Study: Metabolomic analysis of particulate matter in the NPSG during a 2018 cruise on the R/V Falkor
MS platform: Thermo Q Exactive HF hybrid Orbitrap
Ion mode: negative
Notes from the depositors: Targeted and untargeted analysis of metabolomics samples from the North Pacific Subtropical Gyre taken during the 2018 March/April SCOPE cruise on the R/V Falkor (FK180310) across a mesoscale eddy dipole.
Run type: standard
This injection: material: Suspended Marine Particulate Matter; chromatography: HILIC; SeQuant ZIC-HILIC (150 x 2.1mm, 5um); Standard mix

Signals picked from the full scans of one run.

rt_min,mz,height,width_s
21.24,485.855,2.1e5,11
21.24,60.974,1.6e5,12
21.26,251.919,6.0e5,16
21.26,842.724,5.8e5,14
21.26,525.832,4.8e5,30
21.27,689.442,4.4e5,19
21.27,610.798,3.9e5,26
21.27,814.730,2.6e5,14
21.27,61.036,2.2e5,70
21.27,834.227,2.2e5,16
21.27,243.919,2.0e5,14
21.29,82.974,2.8e5,18
21.29,172.062,2.6e5,10
21.29,237.932,2.4e5,9
21.29,482.846,1.9e5,6
21.30,227.326,3.1e5,10
21.30,568.836,2.5e5,7
21.30,258.909,2.4e5,20
21.30,146.979,1.9e5,10
21.32,676.110,5.0e5,14
21.32,60.869,4.7e5,13
21.32,335.398,3.4e5,12
21.32,256.927,3.1e5,20
21.32,662.771,2.9e5,8
21.32,101.988,2.8e5,25
21.32,144.056,2.1e5,15
21.32,248.934,1.8e5,4
21.33,754.083,5.5e5,17
21.33,781.244,4.0e5,13
21.33,663.780,3.4e5,18
21.33,814.230,3.2e5,15
21.33,454.853,2.8e5,17
21.33,185.971,2.4e5,18
21.35,537.821,6.2e5,30
21.35,323.899,5.8e5,28
21.35,792.243,5.3e5,12
21.35,165.973,4.6e5,17
21.35,527.330,3.4e5,18
21.35,380.871,3.0e5,20
21.35,500.816,3.0e5,22
